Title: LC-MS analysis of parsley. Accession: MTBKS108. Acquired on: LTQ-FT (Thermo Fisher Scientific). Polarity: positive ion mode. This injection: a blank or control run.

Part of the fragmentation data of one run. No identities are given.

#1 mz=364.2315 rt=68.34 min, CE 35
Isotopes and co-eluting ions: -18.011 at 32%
strong (>30%): 304.845 346.320
medium (5-30%): 123.063 165.173 222.269 224.137 228.780 251.092 254.177 278.256 304.014 310.812 314.973 318.084 321.080 323.231 328.156 329.241 347.223
weak (<5%): 210.229 319.958

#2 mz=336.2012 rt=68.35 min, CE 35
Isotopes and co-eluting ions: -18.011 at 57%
strong (>30%): 188.008 318.302
medium (5-30%): 96.979 98.975 115.001 123.030 185.029 222.954 244.117 251.186 278.211 291.215 294.884 301.075 317.047 319.003
weak (<5%): 112.879 169.186 202.048 254.901 276.269 277.126 283.975

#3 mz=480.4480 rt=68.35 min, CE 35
strong (>30%): 366.095 420.062 420.950 422.249 434.500 444.479 461.939 463.213
medium (5-30%): 165.042 202.971 246.039 250.881 251.748 273.034 288.918 310.027 313.336 320.386 324.124 352.995 364.418 365.229 373.055 375.917 382.347 390.384 391.857 393.389 408.052 409.301 422.864 424.812 426.679 452.216 453.327 470.722

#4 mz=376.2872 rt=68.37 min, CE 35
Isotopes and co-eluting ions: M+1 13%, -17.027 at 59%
strong (>30%): 334.965 358.328 359.209
medium (5-30%): 113.021 122.965 186.957 212.058 218.221 230.196 241.200 262.183 267.275 279.752 291.868 293.119 316.220 317.149 319.223 324.982 340.389 341.155
weak (<5%): 125.021 139.054 170.905 210.237 222.811 233.789 294.770

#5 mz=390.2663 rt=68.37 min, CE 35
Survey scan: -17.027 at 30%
strong (>30%): 341.305 372.130 373.074
medium (5-30%): 169.218 248.130 252.873 267.221 268.781 285.188 298.074 302.188 314.200 339.772 344.306 345.289 355.243 358.793
weak (<5%): 222.107 287.346

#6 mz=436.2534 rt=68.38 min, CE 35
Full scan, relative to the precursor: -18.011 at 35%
strong (>30%): 377.184 418.289 419.124
medium (5-30%): 134.991 140.988 148.825 166.987 181.113 185.185 192.792 243.280 249.061 283.310 285.691 287.133 314.963 341.142 355.109 356.310 360.390 373.018 376.185 380.171 386.862 390.226 394.748 395.425 400.676 401.319 405.128
weak (<5%): 157.071 164.836 278.290 339.374 378.307

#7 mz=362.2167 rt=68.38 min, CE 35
strong (>30%): 106.848 125.090 198.159 209.047 255.090 256.788 286.735 300.275 302.156 309.106 313.376 321.055 327.154 343.726 345.358 354.713
medium (5-30%): 112.848 116.972 121.065 138.912 166.975 185.041 225.100 231.931 246.107 265.015 312.002 340.142

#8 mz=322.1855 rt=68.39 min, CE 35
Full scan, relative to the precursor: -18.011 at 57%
strong (>30%): 304.196
medium (5-30%): 123.020 124.934 131.013 155.908 163.074 175.131 182.881 192.156 202.117 224.030 228.974 237.182 248.096 259.112 263.785 273.153 276.056 278.078 278.997 279.947 281.165 283.999 287.246 294.295 305.066
weak (<5%): 117.077 129.024 148.902

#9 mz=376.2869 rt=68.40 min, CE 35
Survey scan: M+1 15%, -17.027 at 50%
strong (>30%): 341.075 358.382 359.311
medium (5-30%): 169.183 237.191 241.082 251.016 293.128 313.209 330.217 334.719 339.944
weak (<5%): 164.168 344.702

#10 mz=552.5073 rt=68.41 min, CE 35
strong (>30%): 478.510 516.667 534.167 534.919
medium (5-30%): 293.101 295.213 333.289 350.941 364.311 379.424 396.132 399.485 411.245 416.875 433.674 436.039 437.104 445.199 462.400 463.316 464.146 488.377 492.126 493.375 499.042 506.381 518.585 543.384

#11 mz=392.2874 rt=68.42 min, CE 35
strong (>30%): 148.931 150.007 279.973 375.186
medium (5-30%): 166.833 168.045 278.975 336.261 356.770 374.271
weak (<5%): 332.311 351.142 363.317 388.751

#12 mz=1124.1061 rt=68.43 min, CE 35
strong (>30%): 811.414 879.231 932.760
medium (5-30%): 1059.699 1080.462

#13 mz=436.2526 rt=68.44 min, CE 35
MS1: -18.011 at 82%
strong (>30%): 400.400 401.233 418.078 419.158
medium (5-30%): 134.905 147.147 159.093 162.923 177.112 179.064 185.132 190.919 194.056 205.214 227.269 234.178 237.174 240.127 244.235 293.132 296.206 306.879 322.202 349.226 354.981 361.420 376.155 378.190 383.224 385.303 390.138 392.347 395.014 402.137 404.935 434.338

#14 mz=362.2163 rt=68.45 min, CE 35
strong (>30%): 111.152 141.067 150.010 209.256 248.028 283.038 288.324 296.859 309.238 313.362 319.351 320.702 330.218 339.208 348.238
medium (5-30%): 105.082 123.160 123.876 127.076 130.997 157.044 161.901 189.210 202.916 229.126 238.039 252.146 270.144 285.181 316.271 317.343 334.311

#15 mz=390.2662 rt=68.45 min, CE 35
strong (>30%): 341.313 372.251 373.197
medium (5-30%): 121.138 152.980 169.182 170.852 190.141 224.891 240.731 253.230 274.997 325.161 327.253 337.663 340.668 344.179 349.355 353.864 355.063 358.438 359.142 369.804
weak (<5%): 229.150 245.143 276.060

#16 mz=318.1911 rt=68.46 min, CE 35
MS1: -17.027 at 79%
strong (>30%): 300.172 301.059
medium (5-30%): 169.194 207.141 208.931 262.253 281.777 282.976
weak (<5%): 185.036 200.934 286.827

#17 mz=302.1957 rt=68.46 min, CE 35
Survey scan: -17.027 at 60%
strong (>30%): 284.283 285.009
medium (5-30%): 96.990 156.981 167.100 239.013 267.202 271.099 283.118
weak (<5%): 109.018 110.959 137.014 225.273 228.070 252.938

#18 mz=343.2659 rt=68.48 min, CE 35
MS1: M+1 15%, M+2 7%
strong (>30%): 325.226

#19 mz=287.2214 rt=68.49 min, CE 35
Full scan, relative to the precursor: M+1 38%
strong (>30%): 174.965 224.902 231.146 255.184 269.150
medium (5-30%): 111.009 161.131 172.916 181.987 186.825 213.233 222.961 227.176 229.263 243.300 246.112 258.201 259.058 270.274
weak (<5%): 147.898 162.911

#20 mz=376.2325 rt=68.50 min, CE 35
strong (>30%): 340.711 358.300 359.238
medium (5-30%): 108.982 113.127 121.082 138.112 139.167 148.943 153.154 169.164 179.168 185.050 195.003 241.133 243.092 273.201 280.709 286.159 312.726 325.150 332.059 333.686 334.726 341.371 366.902
weak (<5%): 187.204 203.224

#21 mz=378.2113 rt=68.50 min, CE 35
strong (>30%): 360.258 361.088
medium (5-30%): 108.904 122.956 126.991 136.925 139.120 147.871 158.083 161.096 165.035 204.056 234.754 243.284 266.244 269.203 277.250 288.858 299.266 301.204 316.057 318.381 320.337 321.015 322.077 334.273 335.988 342.735 350.046 359.093
weak (<5%): 134.121 170.204 180.167 252.249 346.957

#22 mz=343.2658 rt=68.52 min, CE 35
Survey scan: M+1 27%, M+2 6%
strong (>30%): 325.235

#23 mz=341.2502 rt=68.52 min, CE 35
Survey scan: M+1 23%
strong (>30%): 323.226
medium (5-30%): 247.297

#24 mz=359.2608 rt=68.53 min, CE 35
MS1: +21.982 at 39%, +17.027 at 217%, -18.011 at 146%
strong (>30%): 341.271
medium (5-30%): 251.279 271.132 323.122 342.283
weak (<5%): 284.902

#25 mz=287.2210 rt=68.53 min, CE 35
strong (>30%): 174.860 225.031 231.099 255.242 269.113
medium (5-30%): 125.021 127.090 135.140 159.053 176.008 183.181 186.989 188.814 194.860 201.892 213.046 217.125 227.034 241.164 246.297 259.015 266.985 270.078 278.046
weak (<5%): 273.123

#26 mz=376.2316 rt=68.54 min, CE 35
strong (>30%): 316.200 358.134 359.237
medium (5-30%): 120.961 125.168 126.980 135.026 197.134 200.791 202.228 208.194 209.184 221.025 222.193 227.164 227.973 241.013 252.103 253.101 262.106 293.049 311.684 313.202 318.113 322.380 327.197 330.024 331.199 341.138 345.221
weak (<5%): 119.135 143.040 211.157 249.027 253.727 296.966

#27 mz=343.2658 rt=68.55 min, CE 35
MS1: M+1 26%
strong (>30%): 325.220

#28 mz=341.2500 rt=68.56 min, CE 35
strong (>30%): 323.285
medium (5-30%): 247.311
weak (<5%): 305.236

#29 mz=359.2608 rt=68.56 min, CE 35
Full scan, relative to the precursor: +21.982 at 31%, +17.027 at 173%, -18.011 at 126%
strong (>30%): 341.165
medium (5-30%): 265.329 313.114 323.132 335.388
weak (<5%): 283.193 350.302

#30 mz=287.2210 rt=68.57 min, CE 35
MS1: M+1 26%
strong (>30%): 174.888 224.920 231.082 255.287 269.093
medium (5-30%): 95.997 117.922 124.934 148.925 170.059 188.783 213.012 222.981 241.258 245.079 246.059 251.008 270.216 271.160 278.179 280.084
weak (<5%): 187.033 194.936 227.838
